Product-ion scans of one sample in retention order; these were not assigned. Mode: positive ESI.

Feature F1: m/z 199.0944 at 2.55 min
88.9699 (17), 100.0773 (22), 101.0613 (11), 106.9932 (5), 107.0507 (11), 107.9516 (8), 114.0564 (4), 114.9730 (5), 125.0028 (24), 125.9627 (16), 128.9509 (100), 131.9761 (12), 135.9454 (37), 137.0973 (5), 146.9613 (88), 148.9791 (12), 149.9863 (5), 153.9562 (24), 155.9754 (16), 158.0051 (9), 158.9615 (46), 159.9701 (4), 176.0156 (9), 176.9747 (18), 177.9590 (11), 177.9816 (4), 194.9465 (10), 199.0942 (61)

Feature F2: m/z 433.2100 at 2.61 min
83.0506 (6), 101.0613 (4), 111.0457 (14), 127.0755 (6), 129.0550 (5), 155.0702 (100), 156.0739 (12), 173.0834 (20), 174.0865 (3), 196.0637 (5), 217.1072 (17), 261.1358 (2), 389.1804 (11), 433.2067 (39)

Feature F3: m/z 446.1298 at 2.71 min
87.0451 (3), 97.0300 (2), 127.0404 (3), 129.9874 (2), 137.0490 (13), 152.0491 (2), 153.0559 (8), 153.9012 (2), 155.0718 (4), 163.0285 (10), 164.0356 (5), 168.8179 (2), 179.0604 (10), 180.0311 (2), 181.0370 (22), 195.0550 (3), 196.0605 (100), 197.0509 (2), 197.0670 (13), 224.0587 (14), 225.0655 (8), 231.1408 (3), 238.0745 (11), 309.7395 (2), 343.1896 (3), 408.7290 (2)

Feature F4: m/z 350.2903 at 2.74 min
81.0711 (5), 90.9780 (8), 95.0867 (6), 172.8196 (5), 260.2395 (7), 278.2527 (21), 296.2639 (19), 314.2723 (16), 332.2785 (52), 340.7058 (5), 350.2898 (100)

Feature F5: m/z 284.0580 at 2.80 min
85.1023 (2), 89.0610 (9), 95.0866 (3), 97.1023 (2), 103.0769 (2), 133.0869 (3), 187.0077 (10), 202.0178 (3), 225.0239 (7), 239.1511 (3), 243.0348 (3), 261.0169 (5), 261.0421 (100), 262.0440 (16), 279.0572 (7)

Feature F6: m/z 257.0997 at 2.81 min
86.0613 (5), 87.0454 (8), 89.0608 (12), 100.9326 (5), 111.0448 (5), 124.0529 (10), 139.0400 (6), 155.0718 (8), 157.0334 (8), 161.0623 (5), 178.8157 (5), 185.0284 (8), 215.0948 (6), 217.9909 (6), 225.1314 (7), 236.0038 (7), 239.1313 (7), 257.0995 (100)

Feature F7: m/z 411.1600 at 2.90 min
77.9117 (3), 111.8416 (3), 133.0875 (3), 256.8311 (3), 411.1625 (100)

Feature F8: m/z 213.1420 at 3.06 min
83.0228 (2), 84.9611 (4), 85.0297 (2), 87.0454 (1), 88.0771 (7), 91.0553 (1), 93.0712 (2), 102.9718 (1), 108.0819 (2), 111.0455 (2), 125.0608 (1), 129.0495 (20), 130.0878 (2), 131.0291 (7), 133.1024 (5), 145.0429 (34), 145.0856 (1), 146.1536 (1), 149.9416 (3), 151.1129 (2), 155.0720 (5), 167.1088 (2), 176.9402 (2), 179.1029 (6), 195.1315 (15), 196.1374 (4), 197.1108 (9), 213.1418 (100)

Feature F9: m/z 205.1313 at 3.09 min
86.0611 (11), 87.0455 (85), 88.0490 (6), 88.0771 (10), 90.9776 (7), 101.0612 (100), 102.0642 (18), 113.9651 (29), 130.0865 (34), 131.0910 (5), 131.9757 (12), 144.1036 (24), 147.0822 (8), 158.0813 (40), 166.0513 (6), 178.1231 (41), 205.1344 (60)

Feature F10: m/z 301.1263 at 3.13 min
87.0452 (6), 146.0178 (4), 194.9424 (6), 212.9536 (4), 215.1299 (13), 256.8862 (4), 301.1255 (100)

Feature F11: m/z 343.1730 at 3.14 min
77.9129 (2), 87.0454 (3), 89.0611 (2), 99.8526 (1), 141.0092 (1), 147.0439 (2), 163.0766 (3), 343.1727 (100)

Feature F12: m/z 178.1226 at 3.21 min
84.9610 (2), 87.0452 (4), 88.0229 (11), 91.0507 (2), 91.0556 (14), 94.0664 (3), 105.0712 (3), 119.0493 (44), 120.0538 (2), 121.0662 (3), 128.9527 (2), 131.9757 (4), 133.1025 (4), 145.0297 (2), 150.0550 (34), 151.0599 (3), 155.9769 (14), 159.1185 (3), 172.9536 (7), 174.9861 (3), 178.1252 (100)

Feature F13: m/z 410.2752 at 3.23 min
107.0497 (7), 113.9641 (8), 215.1311 (100), 216.1321 (10), 347.2120 (47), 347.9156 (8)

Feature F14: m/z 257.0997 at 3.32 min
77.9829 (5), 83.0868 (6), 84.9611 (9), 86.9743 (5), 87.0454 (20), 89.0610 (5), 103.0767 (9), 125.0611 (5), 143.0201 (6), 154.9707 (8), 155.0714 (6), 167.1087 (7), 215.0942 (5), 234.9650 (9), 257.0998 (100)

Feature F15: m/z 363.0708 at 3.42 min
90.9779 (10), 109.0939 (2), 123.0078 (27), 141.0200 (18), 145.0286 (32), 146.0328 (4), 149.0249 (6), 169.0156 (77), 170.0180 (4), 177.0547 (100), 178.0604 (14)

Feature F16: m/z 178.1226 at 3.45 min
84.9614 (2), 87.0453 (3), 88.0228 (7), 88.0487 (2), 91.0556 (13), 95.0505 (2), 105.0346 (2), 109.0277 (2), 113.9657 (2), 116.0033 (2), 119.0494 (49), 120.0538 (3), 121.0661 (3), 128.9520 (3), 131.9754 (3), 132.9601 (4), 145.0303 (3), 146.0333 (2), 146.9628 (4), 150.0550 (24), 155.9746 (17), 172.9538 (6), 174.9870 (2), 178.1253 (100)

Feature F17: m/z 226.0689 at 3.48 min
84.9608 (3), 86.0616 (7), 90.9772 (47), 95.0864 (2), 107.0869 (2), 128.9521 (3), 146.9622 (3), 158.0812 (100), 158.9661 (3), 159.0869 (9), 161.9718 (2), 162.0098 (3), 163.9402 (14), 167.1082 (2), 181.1253 (2), 181.9535 (9), 186.9584 (5), 226.0711 (3)

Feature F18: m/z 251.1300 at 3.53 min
89.0611 (18), 103.0766 (9), 104.1082 (10), 111.0454 (4), 173.0835 (16), 217.1100 (8), 234.1238 (6), 251.1295 (100)

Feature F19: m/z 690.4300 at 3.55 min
89.0612 (24), 97.1024 (2), 99.0453 (3), 125.0977 (9), 133.0876 (17), 177.1143 (5), 215.1278 (100), 216.1347 (15), 241.1449 (3), 259.1592 (17), 303.1856 (15), 347.2098 (4), 435.2643 (3)

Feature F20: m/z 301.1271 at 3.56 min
84.9607 (3), 87.0453 (4), 194.9439 (14), 212.9532 (12), 301.1258 (100)

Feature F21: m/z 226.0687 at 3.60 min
84.9607 (2), 86.0610 (5), 90.9772 (42), 99.0450 (2), 107.0500 (3), 128.9518 (3), 135.1183 (3), 146.9629 (5), 158.0812 (100), 158.9654 (3), 159.0864 (8), 161.9722 (6), 162.0089 (4), 163.9402 (13), 181.9506 (9), 186.9588 (3)

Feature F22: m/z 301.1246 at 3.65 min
109.8986 (4), 172.0988 (4), 184.9586 (5), 194.9433 (21), 212.9539 (17), 301.1263 (100)

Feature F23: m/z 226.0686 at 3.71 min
81.0710 (3), 83.0868 (2), 84.9610 (7), 85.0296 (3), 86.0613 (7), 90.9771 (49), 95.0868 (2), 99.0451 (3), 117.9811 (2), 121.1026 (2), 128.9529 (8), 146.9626 (3), 158.0812 (100), 159.0845 (10), 161.9720 (7), 162.0086 (3), 163.0039 (4), 163.9428 (13), 181.1248 (7), 181.9532 (9), 186.9593 (7), 209.1562 (3), 226.0713 (6)

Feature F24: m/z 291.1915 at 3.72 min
86.0615 (6), 87.0455 (59), 90.9779 (5), 101.0602 (40), 115.0768 (22), 141.9913 (4), 172.0969 (100), 173.1020 (8), 186.1125 (68), 187.1182 (4), 236.9731 (4), 269.0595 (14)

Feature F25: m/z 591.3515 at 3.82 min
91.0554 (3), 105.0713 (3), 117.0709 (3), 191.0873 (3), 233.1327 (14), 278.1901 (100), 279.1935 (20)

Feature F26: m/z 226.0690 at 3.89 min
83.0867 (3), 84.9611 (6), 86.0614 (7), 87.0453 (2), 90.9771 (46), 95.0865 (2), 103.0769 (2), 107.0868 (2), 117.9805 (2), 125.0613 (5), 128.9521 (3), 146.9627 (3), 158.0812 (100), 159.0869 (9), 161.9711 (3), 162.0084 (3), 163.9426 (13), 181.1242 (5), 181.9533 (8), 186.9582 (6), 209.1563 (7), 226.0718 (5)

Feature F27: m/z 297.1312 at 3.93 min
81.0711 (2), 83.0870 (2), 87.0454 (3), 89.0611 (8), 95.0870 (2), 103.0767 (8), 109.1022 (3), 137.0596 (2), 154.8022 (2), 158.0251 (2), 195.1527 (2), 232.9315 (13), 250.9420 (8), 297.1305 (100)

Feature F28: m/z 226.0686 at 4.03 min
81.0711 (5), 83.0866 (3), 84.9610 (6), 86.0616 (7), 87.0452 (2), 90.9772 (43), 93.0710 (5), 95.0870 (8), 97.0658 (3), 107.0874 (6), 117.9808 (3), 121.1023 (3), 125.0610 (2), 128.9523 (6), 146.9633 (2), 158.0812 (100), 158.9661 (2), 159.0868 (6), 161.9716 (3), 162.0099 (7), 163.0034 (2), 163.9426 (13), 181.1247 (7), 181.9535 (9), 186.9585 (2), 209.1536 (9)

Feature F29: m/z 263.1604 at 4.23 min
86.0616 (4), 87.0456 (12), 158.0835 (100), 159.0853 (5), 172.0970 (21), 173.0825 (3), 177.0485 (2), 218.1051 (3), 245.1559 (4)

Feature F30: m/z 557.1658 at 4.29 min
91.9237 (3), 91.9286 (3), 93.8896 (2), 117.0351 (2), 127.0401 (3), 145.0285 (21), 146.0335 (4), 168.0171 (2), 169.0519 (14), 177.0546 (100), 178.0608 (10), 239.0296 (2), 285.0782 (2), 303.0887 (3), 326.2010 (2), 395.7497 (2), 535.6714 (2)

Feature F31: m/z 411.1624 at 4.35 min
119.1709 (2), 137.7174 (2), 139.1929 (2), 172.0496 (2), 204.2940 (2), 301.1448 (3), 411.1624 (100)

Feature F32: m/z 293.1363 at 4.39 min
76.0162 (3), 87.0456 (32), 90.9780 (20), 111.1156 (3), 113.0613 (32), 158.9656 (5), 172.0990 (23), 186.1141 (6), 293.1360 (100)

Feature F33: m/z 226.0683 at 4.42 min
81.0712 (3), 83.0867 (6), 84.9611 (6), 86.0614 (6), 90.9772 (60), 93.0710 (3), 95.0870 (7), 107.0867 (2), 109.1026 (2), 117.9813 (3), 121.1019 (3), 123.0823 (2), 128.9524 (6), 131.0871 (2), 146.9626 (3), 158.0811 (100), 158.9657 (3), 159.0847 (11), 161.9712 (6), 162.0095 (9), 163.0035 (4), 163.1493 (3), 163.9403 (16), 179.1453 (7), 181.1610 (2), 181.9535 (8), 186.9578 (2), 209.1553 (3)

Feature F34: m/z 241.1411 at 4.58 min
81.0712 (1), 85.0661 (1), 87.0446 (27), 88.0488 (4), 93.0712 (1), 95.0869 (4), 107.0866 (2), 109.1026 (1), 121.1026 (3), 135.0452 (2), 158.0811 (9), 159.0863 (4), 159.9710 (1), 172.0967 (34), 173.1003 (15), 179.1443 (1), 186.2215 (7), 205.1608 (1), 209.0596 (63), 210.0632 (11), 223.1693 (6), 241.1408 (100)

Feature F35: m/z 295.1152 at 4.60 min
81.0708 (15), 84.9609 (16), 87.0454 (69), 90.9780 (28), 110.0828 (12), 133.0664 (74), 158.9653 (20), 172.0988 (70), 186.1154 (18), 204.9346 (15), 232.9304 (100), 238.8468 (13), 249.1873 (15), 250.9417 (81), 254.1022 (19), 272.0966 (43)

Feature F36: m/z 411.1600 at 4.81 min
87.0449 (2), 147.0462 (2), 245.9767 (2), 301.1454 (4), 345.1699 (2), 348.7601 (2), 353.6746 (2), 411.1623 (100)

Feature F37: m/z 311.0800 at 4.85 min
81.0709 (3), 83.0869 (16), 84.9602 (14), 90.9777 (2), 95.0869 (2), 99.0812 (2), 102.9713 (3), 110.9770 (13), 128.9860 (45), 146.9964 (100), 165.0070 (19), 174.9938 (10), 193.0042 (3), 201.0069 (19), 219.0183 (13), 239.0623 (6), 248.9040 (3), 257.0734 (2), 265.0795 (9), 266.9141 (5), 277.2191 (3), 283.0900 (12), 295.2312 (7), 311.0799 (35)

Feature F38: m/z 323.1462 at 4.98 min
81.0712 (2), 109.1024 (2), 155.0717 (2), 173.0830 (2), 217.1105 (9), 251.1295 (10), 277.1507 (2), 277.1833 (3), 285.2409 (2), 299.1569 (3), 305.2139 (2), 323.1468 (100)

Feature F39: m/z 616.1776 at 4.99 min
240.8816 (2), 402.4383 (3), 498.1581 (10), 543.1610 (3), 557.1632 (41), 558.1790 (16), 616.1760 (100)

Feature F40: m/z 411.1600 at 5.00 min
81.0715 (2), 87.0451 (2), 125.0968 (2), 260.7769 (2), 301.1427 (3), 411.1620 (100)

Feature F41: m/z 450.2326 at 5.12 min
89.0611 (3), 102.1348 (2), 111.0384 (3), 111.0456 (13), 129.0556 (3), 155.0703 (100), 156.0759 (12), 173.0808 (23), 217.1102 (13), 218.1133 (2), 261.1378 (2), 281.2014 (2), 377.3886 (2), 389.1875 (11), 405.2325 (2), 433.2068 (81), 434.2101 (27), 435.2166 (3)

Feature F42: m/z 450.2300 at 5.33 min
79.9999 (3), 81.0709 (3), 83.0499 (2), 95.0867 (2), 99.8990 (2), 111.0453 (4), 119.0864 (7), 127.0770 (4), 155.0702 (100), 156.0758 (11), 173.0810 (17), 217.1068 (18), 229.9059 (2), 315.1915 (26), 316.1991 (3), 389.1887 (12), 433.2068 (87), 434.2103 (21)

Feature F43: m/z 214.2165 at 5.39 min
81.0715 (3), 83.0870 (4), 85.1028 (3), 87.0457 (1), 93.0713 (1), 95.0873 (3), 97.0661 (1), 97.1027 (3), 101.0615 (2), 107.0504 (1), 107.0870 (1), 109.1026 (1), 111.0817 (1), 111.1181 (1), 121.1026 (1), 123.1186 (1), 129.0564 (1), 130.1246 (18), 131.1277 (1), 149.9417 (1), 155.0724 (1), 172.0780 (1), 177.1661 (1), 178.1695 (1), 193.0058 (2), 195.1772 (1), 197.1357 (1), 214.2202 (100)

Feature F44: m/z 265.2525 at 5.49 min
79.0557 (14), 81.0705 (70), 83.0862 (54), 85.0662 (20), 85.1027 (17), 93.0704 (30), 95.0860 (100), 97.1016 (54), 98.9847 (51), 99.0822 (10), 107.0871 (32), 109.1016 (76), 111.0821 (12), 111.1185 (24), 121.1015 (46), 123.1172 (29), 133.1029 (12), 135.1187 (42), 137.1329 (17), 149.1325 (37), 151.1503 (15), 163.1506 (17), 165.1667 (13), 177.1663 (14), 207.1199 (13), 225.1310 (38), 231.2147 (11), 247.2421 (48)

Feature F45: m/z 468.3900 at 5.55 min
83.0869 (2), 85.1026 (12), 87.0453 (5), 89.0603 (100), 90.0645 (4), 95.0868 (3), 97.1024 (3), 113.1336 (2), 133.0860 (42), 147.1192 (2), 177.1145 (16), 192.1400 (3), 238.1472 (5), 257.2495 (7), 283.1755 (17), 305.1750 (3), 314.3572 (2), 343.2257 (7), 372.9131 (2), 447.3525 (3), 451.3617 (19), 452.3715 (3)

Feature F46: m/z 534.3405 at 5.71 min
85.0772 (5), 89.0611 (5), 95.0869 (2), 103.0408 (1), 133.0874 (1), 139.0768 (2), 177.1140 (2), 213.0790 (3), 214.0815 (2), 222.1125 (2), 266.3116 (1), 422.2139 (17), 423.2230 (6), 478.2802 (2), 526.2982 (1), 534.3407 (100)

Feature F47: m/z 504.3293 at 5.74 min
81.0709 (1), 89.0611 (3), 95.0864 (1), 107.0503 (1), 133.0875 (3), 147.0479 (1), 163.1139 (3), 181.1237 (2), 190.1254 (5), 199.0982 (1), 208.1365 (3), 209.1196 (1), 216.1011 (1), 218.1204 (2), 236.1277 (9), 237.1321 (1), 249.1134 (2), 254.1384 (12), 255.1453 (2), 305.1761 (1), 332.1830 (7), 388.2522 (3), 392.2041 (5), 393.2117 (2), 444.3076 (15), 445.3125 (6), 459.3539 (2), 504.3288 (100)

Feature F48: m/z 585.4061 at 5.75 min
85.1025 (10), 89.0603 (100), 90.0644 (8), 133.0860 (66), 171.0675 (9), 177.1130 (18), 189.1303 (9), 207.1412 (9), 216.1383 (20), 217.1256 (13), 234.1525 (34), 235.1326 (30), 242.1022 (16), 244.1334 (16), 262.1481 (18), 263.1310 (12), 280.1543 (85), 281.1428 (58), 298.1699 (8), 322.1704 (9), 335.2017 (10), 336.2218 (8), 337.2060 (9), 354.2274 (29), 371.2270 (18), 421.2559 (65), 422.2585 (23), 526.3850 (9)

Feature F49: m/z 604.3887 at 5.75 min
87.0446 (36), 121.0665 (17), 163.0752 (11), 177.1274 (100), 178.1333 (12), 207.1016 (53), 208.1050 (9), 219.1384 (9), 263.1642 (61), 264.1674 (12), 325.2148 (3), 543.3869 (5), 544.3903 (5)

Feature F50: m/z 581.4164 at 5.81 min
85.0774 (10), 89.0611 (10), 95.0870 (11), 177.1414 (13), 205.1371 (15), 223.1441 (76), 224.1511 (10), 251.1388 (21), 269.1494 (38), 279.2060 (20), 283.2630 (100), 284.2706 (12), 307.2006 (21), 311.1659 (15), 325.2121 (71), 326.2218 (15), 335.1974 (18), 353.2161 (11), 367.2226 (18), 381.2813 (12), 409.2694 (44), 410.2727 (17), 423.2851 (17), 437.3369 (22), 497.3614 (20), 521.3950 (70), 522.3987 (30), 581.4229 (17)

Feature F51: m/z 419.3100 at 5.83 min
81.0713 (5), 83.0868 (4), 85.1023 (2), 87.0450 (3), 95.0870 (7), 97.0664 (1), 97.1022 (2), 107.0868 (3), 109.1027 (5), 111.1177 (1), 121.1020 (2), 123.1185 (2), 133.1023 (2), 135.1181 (2), 147.1183 (2), 149.0246 (3), 171.1378 (62), 172.1440 (4), 373.3092 (11), 374.3188 (2), 375.2931 (5), 401.3483 (2), 403.3238 (1), 419.3118 (100)

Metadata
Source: Zea mays
MS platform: Q-Exactive
This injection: method: Q-Exactive LC-MS/MS
Project: 3D-Maize I
